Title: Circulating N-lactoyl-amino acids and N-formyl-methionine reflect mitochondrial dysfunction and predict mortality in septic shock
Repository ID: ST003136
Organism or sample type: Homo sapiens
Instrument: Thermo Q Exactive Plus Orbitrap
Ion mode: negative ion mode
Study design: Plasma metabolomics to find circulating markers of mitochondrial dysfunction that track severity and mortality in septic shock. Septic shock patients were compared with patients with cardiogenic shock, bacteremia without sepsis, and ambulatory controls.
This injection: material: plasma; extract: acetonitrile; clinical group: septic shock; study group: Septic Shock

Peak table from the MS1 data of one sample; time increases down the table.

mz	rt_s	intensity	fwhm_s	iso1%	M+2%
84.009	305	1.6e5	14	-	-
264.072	305	1.4e5	12	-	-
313.115	305	1.4e5	9	-	-
176.056	305	1.2e5	8	-	-
205.035	305	8.5e4	7	-	-
264.088	305	8.1e4	7	-	-
275.108	306	6.9e5	13	-	-
133.051	306	6.4e5	6	-	-
312.094	306	6.3e5	8	-	-
221.042	306	5.2e5	14	-	-
179.063	306	4.9e5	13	-	-
145.062	306	4.6e5	8	-	-
318.114	306	3.9e5	8	-	-
217.019	306	3.1e5	10	-	-
220.942	306	3.1e5	15	-	-
113.020	306	2.8e5	5	-	-
321.080	306	2.5e5	14	-	-
86.025	306	2.2e5	12	-	-
331.145	306	1.9e5	5	-	-
223.039	306	1.8e5	13	-	-
216.923	306	1.3e5	18	-	-
117.999	306	1.3e5	8	-	-
243.055	306	1.2e5	9	-	-
313.105	306	9.7e4	10	-	-
624.338	307	7.8e5	7	45	-
143.024	307	4.4e5	9	-	-
87.045	307	4.2e5	12	-	-
163.025	307	3.8e5	20	-	-
127.001	307	3.7e5	14	-	-
162.041	307	3.6e5	12	-	-
265.093	307	2.8e5	5	-	-
185.083	307	2.8e5	13	-	-
325.125	307	2.6e5	5	-	-
110.045	307	2.4e5	12	-	-
400.689	307	2.4e5	10	-	-
179.045	307	2.3e5	7	-	-
271.067	307	2.2e5	12	-	-
485.166	307	2.1e5	8	-	-
156.043	307	1.0e5	8	-	-
131.046	309	7.7e5	6	-	-
319.115	309	7.3e5	6	-	-
88.041	309	6.3e5	6	-	-
325.135	309	4.1e5	6	-	-
135.048	309	3.4e5	12	-	-
156.027	309	3.3e5	14	-	-
370.156	309	2.8e5	10	-	-
497.749	309	2.8e5	7	-	-
171.066	309	2.7e5	6	-	-
92.032	309	2.6e5	8	-	-
278.118	309	2.2e5	13	-	-
183.061	309	1.9e5	13	-	-
329.109	309	1.8e5	12	-	-
179.084	309	1.5e5	12	-	-
293.176	309	1.4e5	15	-	-
377.146	309	1.3e5	14	-	-
99.028	309	1.3e5	8	-	-
161.009	309	1.1e5	12	-	-
505.147	309	1.1e5	8	-	-
201.088	309	9.2e4	14	-	-
565.229	309	7.7e4	7	-	-
115.040	310	7.6e5	14	-	-
244.094	310	7.4e5	10	-	-
321.113	310	7.1e5	8	-	-
378.150	310	7.0e5	15	-	-
183.069	310	6.9e5	13	-	-
122.045	310	6.8e5	12	-	-
553.189	310	6.4e5	13	-	-
159.077	310	6.2e5	7	-	-
99.045	310	5.1e5	10	-	-
197.082	310	4.1e5	5	-	-
129.019	310	3.5e5	20	-	-
411.130	310	3.5e5	7	-	-
94.039	310	3.4e5	9	-	-
120.057	310	3.3e5	12	-	-
237.091	310	2.9e5	12	-	-
128.005	310	2.0e5	13	-	-
120.045	310	2.0e5	12	-	-
86.052	310	1.9e5	10	-	-
175.025	310	1.8e5	15	-	-
401.076	310	1.7e5	13	-	-
192.045	310	1.7e5	5	-	-
169.070	310	1.7e5	14	-	-
93.046	310	1.6e5	12	-	-
226.057	310	1.4e5	8	-	-
193.035	310	1.1e5	16	-	-
151.059	310	9.0e4	14	-	-
222.939	310	8.8e4	12	-	-
223.082	310	8.6e4	25	-	-
225.062	311	6.9e5	12	-	-
431.161	311	6.6e5	6	-	-
76.040	311	6.6e5	12	-	-
102.046	311	6.3e5	10	-	-
316.117	311	6.2e5	6	15	-
112.017	311	5.8e5	10	-	-
434.021	311	4.9e5	6	-	-
77.016	311	4.7e5	13	-	-
107.035	311	4.5e5	12	-	-
231.082	311	4.3e5	12	-	-
109.041	311	4.2e5	9	-	-
259.077	311	3.9e5	13	-	-
81.035	311	2.8e5	12	-	-
243.135	311	2.4e5	13	-	-
552.191	311	2.2e5	14	-	-
88.004	311	1.9e5	15	-	-
201.038	311	1.9e5	13	-	-
153.059	311	1.8e5	12	-	-
217.041	311	1.7e5	14	-	-
215.050	311	1.7e5	6	-	-
159.030	311	1.7e5	12	-	-
267.079	311	1.7e5	13	-	-
303.112	311	1.7e5	8	-	-
207.051	311	1.7e5	15	-	-
91.059	311	1.7e5	13	-	-
210.071	311	1.4e5	9	-	-
403.700	311	1.1e5	9	-	-
546.172	311	1.0e5	10	-	-
178.072	311	1.0e5	10	-	-
116.026	311	1.0e5	8	-	-
199.007	311	1.0e5	21	-	-
86.001	311	9.6e4	9	-	-
252.074	312	4.8e5	7	-	-
364.136	312	4.3e5	9	-	-
215.136	312	4.0e5	11	-	-
261.059	312	3.2e5	14	-	-
559.209	312	3.2e5	14	-	-
104.062	312	3.2e5	12	-	-
185.159	312	2.9e5	12	-	-
227.079	312	2.6e5	12	-	-
133.014	312	2.4e5	15	-	-
147.030	312	2.3e5	16	-	-
111.009	312	2.0e5	14	-	-
282.084	312	1.9e5	6	-	-
152.056	312	1.9e5	9	-	-
407.096	312	1.8e5	12	-	-
204.051	312	1.7e5	11	-	-
277.087	312	1.7e5	10	-	-
215.010	312	1.7e5	144	-	-
125.053	312	1.7e5	10	-	-
74.045	312	1.4e5	9	-	-
119.078	312	1.3e5	10	-	-
558.210	312	1.3e5	12	-	-
171.041	312	1.2e5	6	-	-
76.028	312	1.2e5	12	-	-
496.229	312	1.2e5	6	-	-
171.027	312	1.1e5	14	-	-
127.015	312	1.0e5	19	-	-
135.034	313	7.4e5	9	-	-
253.057	313	6.4e5	14	-	-
547.168	313	3.8e5	15	-	-
134.979	313	3.3e5	4	-	-
215.067	313	3.1e5	7	-	-
181.029	313	3.0e5	5	-	-
282.120	313	2.9e5	5	-	-
91.004	313	2.6e5	12	-	-
371.126	313	2.5e5	13	-	-
178.979	313	1.9e5	5	-	-
214.931	313	1.7e5	5	-	-
135.013	313	1.4e5	7	-	-
205.052	313	1.3e5	14	-	-
218.040	313	9.5e4	15	-	-
124.010	313	7.9e4	8	-	-
195.051	314	2.8e5	19	-	-
93.010	314	1.8e5	78	-	-
125.036	314	1.6e5	4	-	-
342.119	316	7.2e5	5	-	-
267.110	316	6.3e5	4	-	-
271.006	316	5.4e5	7	-	-
275.054	316	3.8e5	5	-	-
226.039	316	3.6e5	5	-	-
348.141	316	3.5e5	11	-	-
353.105	316	2.6e5	6	-	-
353.009	316	2.5e5	4	-	-
168.981	316	1.9e5	5	-	-
319.067	316	1.6e5	5	-	-
277.051	316	1.5e5	5	-	-
160.089	316	1.4e5	5	-	-
165.019	316	1.0e5	11	-	-
265.093	316	8.2e4	6	-	-
115.015	316	5.9e4	8	-	-
347.084	317	7.0e5	6	7	-
284.145	317	6.2e5	6	-	-
96.021	317	5.6e5	6	-	-
737.052	317	5.2e5	5	-	-
258.987	317	4.9e5	5	-	-
245.043	317	4.7e5	7	-	-
200.986	317	3.3e5	5	-	-
172.025	317	3.2e5	5	-	-
158.082	317	2.8e5	6	-	-
345.069	317	1.5e5	5	-	-
187.098	317	1.4e5	5	-	-
117.929	317	1.3e5	15	-	-
562.053	317	9.5e4	5	-	-
156.012	317	9.4e4	28	-	-
157.087	317	6.7e4	14	-	-
547.042	318	6.8e5	5	-	-
266.946	318	5.5e5	5	-	-
278.981	318	3.3e5	6	-	-
112.999	318	3.0e5	7	-	-
211.028	318	3.0e5	10	-	-
372.042	318	2.4e5	5	-	-
209.067	318	2.2e5	7	-	-
87.020	318	2.1e5	7	-	-
379.013	318	2.1e5	5	-	-
122.000	318	2.1e5	6	-	-
373.006	318	2.1e5	6	-	-
96.960	318	1.9e5	5	-	-
285.002	318	1.6e5	5	-	-
343.995	318	9.9e4	5	-	-
322.083	319	6.1e5	7	-	-
189.003	319	4.7e5	7	-	-
134.895	319	4.1e5	6	-	-
328.103	319	2.8e5	7	-	-
279.053	319	2.7e5	5	-	-
191.020	319	2.4e5	8	-	-
293.114	319	2.3e5	6	-	-
199.011	319	1.9e5	5	-	-
194.906	319	1.5e5	5	-	-
136.892	319	1.4e5	5	-	-
126.905	319	1.2e5	25	-	-
312.059	319	1.1e5	5	-	-
137.024	319	4.6e4	11	-	-
224.980	320	4.9e5	6	-	-
337.095	320	2.3e5	5	-	-
226.977	320	1.6e5	6	-	-
96.970	320	1.2e5	5	-	-
283.030	320	5.4e4	7	-	-
94.030	320	4.9e4	12	-	-
148.041	320	4.8e4	10	-	-
132.020	320	4.2e4	11	-	-
159.077	322	5.6e5	4	-	-
160.062	322	3.4e5	5	-	-
88.041	322	3.3e5	7	-	-
157.062	322	2.7e5	5	-	-
283.264	322	8.2e4	13	-	-
175.073	322	7.0e4	9	-	-
281.249	322	5.6e4	7	-	-
115.051	322	4.6e4	9	-	-
146.082	323	9.0e4	6	-	-
196.983	323	4.8e4	6	-	-
85.005	324	7.0e5	26	-	-
94.981	324	1.9e5	7	-	-
84.009	324	1.8e5	5	-	-
141.067	324	9.6e4	5	-	-
247.023	324	9.4e4	6	-	-
172.958	324	8.0e4	10	-	-
123.009	324	6.4e4	11	-	-
492.837	324	4.7e4	5	-	-
94.005	324	3.3e4	6	-	-
448.847	325	1.1e5	7	-	-
113.036	325	7.4e4	18	-	-
254.891	325	6.2e4	5	-	-
352.868	325	6.2e4	6	-	-
89.022	325	6.0e4	6	-	-
337.054	326	7.0e5	6	11	-
343.074	326	3.4e5	6	-	-
156.967	326	3.1e5	14	-	-
190.011	326	2.7e5	14	-	-
277.033	326	2.5e5	6	-	-
168.991	326	2.3e5	6	-	-
200.033	326	2.0e5	5	-	-
217.012	326	1.5e5	6	-	-
441.051	326	1.2e5	6	-	-
233.007	326	1.1e5	6	-	-
283.053	326	9.5e4	5	-	-
546.823	326	6.5e4	18	-	-
171.139	326	6.3e4	10	-	-
170.082	326	5.9e4	6	-	-
134.036	326	5.0e4	12	-	-
490.857	328	6.1e5	15	9	39
336.971	328	5.5e5	10	-	-
132.946	328	4.4e5	14	-	-
394.878	328	2.9e5	16	-	-
157.011	328	2.4e5	10	-	-
157.006	328	2.0e5	12	-	-
532.924	328	1.6e5	7	-	-
606.863	328	1.6e5	12	-	-
240.952	328	1.5e5	15	-	-
435.031	328	1.4e5	7	-	-
289.033	328	1.3e5	5	-	-
134.944	328	1.2e5	16	-	-
338.969	328	1.0e5	9	-	-
392.938	328	1.0e5	7	-	-
159.055	328	9.4e4	14	-	-
436.946	328	8.2e4	10	-	-
314.931	328	7.6e4	12	-	-
201.017	328	7.5e4	5	-	-
115.984	328	7.1e4	18	-	-
742.778	328	7.0e4	13	-	-
534.923	328	6.0e4	7	-	-
394.895	328	5.5e4	6	-	-
335.930	329	6.8e5	12	10	-
744.853	329	6.0e5	7	24	51
452.901	329	5.8e5	13	11	33
550.878	329	5.3e5	12	-	-
784.788	329	4.9e5	9	-	-
108.013	329	4.9e5	6	-	-
604.865	329	4.8e5	10	-	-
454.919	329	4.5e5	10	-	-
356.940	329	4.3e5	10	-	-
434.948	329	3.8e5	7	-	-
238.994	329	3.7e5	9	-	-
205.989	329	3.7e5	6	-	-
338.929	329	3.5e5	12	-	-
786.788	329	3.5e5	8	-	-
648.852	329	3.2e5	12	-	-
552.896	329	2.8e5	8	-	-
354.924	329	2.6e5	13	-	-
256.947	329	2.6e5	16	-	-
143.970	329	2.5e5	14	-	-
436.906	329	2.4e5	12	-	-
650.852	329	2.3e5	10	-	-
552.876	329	1.7e5	13	-	-
650.876	329	1.2e5	6	-	-
412.907	329	1.1e5	13	-	-
844.828	329	1.1e5	6	-	-
391.896	329	1.0e5	8	-	-
980.742	329	1.0e5	10	-	-
690.809	329	9.7e4	12	-	-
158.001	329	9.1e4	16	-	-
258.964	329	8.0e4	9	-	-
199.038	329	6.6e4	10	-	-
188.999	329	6.4e4	7	-	-
426.877	329	5.8e4	5	-	-
88.238	329	5.1e4	7	-	-
284.979	329	4.9e4	9	-	-
330.898	329	4.3e4	5	-	-
97.977	330	4.1e5	12	-	-
141.974	330	3.9e5	13	-	-
433.906	330	3.5e5	10	-	-
882.765	330	2.9e5	8	16	51
237.953	330	2.4e5	12	-	-
187.109	330	2.4e5	7	-	-
842.829	330	2.1e5	8	-	-
214.955	330	1.7e5	16	-	-
534.883	330	1.2e5	10	-	-
435.904	330	1.0e5	10	-	-
139.000	330	9.6e4	18	-	-
171.006	330	8.9e4	13	-	-
340.927	330	8.7e4	10	-	-
510.884	330	8.6e4	8	-	-
353.166	330	8.3e4	5	-	-
296.919	330	8.2e4	13	-	-
629.861	330	7.6e4	6	-	-
748.849	330	6.5e4	6	-	-
228.028	331	4.9e5	7	-	-
680.912	331	1.5e5	6	-	-
531.883	331	1.3e5	9	-	-
816.824	331	1.1e5	6	-	-
720.846	331	1.1e5	6	-	-
158.923	331	9.5e4	12	-	-
293.919	331	8.8e4	15	-	-
138.020	331	7.3e4	25	-	-
134.047	331	6.5e4	25	-	-
352.728	331	5.9e4	9	-	-
141.955	331	5.6e4	14	-	-
144.045	331	5.3e4	16	-	-
414.008	332	7.5e5	6	-	-
173.053	332	7.0e5	8	-	-
342.971	332	6.7e5	7	-	-
172.012	332	6.3e5	6	-	-
678.912	332	5.5e5	6	-	-
440.948	332	5.4e5	7	-	-
577.925	332	4.7e5	7	-	-
514.995	332	4.7e5	6	-	-
319.041	332	4.4e5	5	-	-
511.984	332	4.2e5	6	-	-
582.934	332	4.2e5	6	-	-
175.012	332	4.0e5	7	-	-
93.055	332	3.9e5	6	-	-
191.007	332	3.9e5	6	-	-
316.031	332	3.4e5	6	-	-
339.961	332	3.2e5	7	-	-
147.017	332	3.2e5	6	-	-
169.002	332	2.9e5	6	-	-
538.925	332	2.9e5	7	-	-
170.043	332	2.6e5	7	-	-
92.048	332	2.6e5	7	-	-
170.033	332	2.5e5	7	-	-
612.972	332	2.3e5	5	-	-
437.938	332	2.2e5	6	-	-
718.848	332	2.2e5	6	-	-
609.962	332	2.1e5	6	-	-
675.902	332	2.0e5	7	-	-
244.994	332	1.9e5	7	-	-
442.946	332	1.8e5	6	-	-
410.998	332	1.7e5	5	-	-
416.006	332	1.7e5	5	-	-
344.969	332	1.6e5	6	-	-
579.924	332	1.6e5	5	-	-
205.090	332	1.5e5	6	-	-
172.002	332	1.5e5	12	-	-
535.915	332	1.5e5	5	-	-
484.938	332	1.4e5	7	-	-
190.024	332	1.4e5	6	-	-
187.997	332	1.3e5	6	-	-
337.928	332	1.3e5	9	-	-
776.888	332	1.3e5	5	-	-
202.080	332	1.2e5	5	-	-
540.923	332	1.0e5	5	-	-
388.978	332	9.8e4	5	-	-
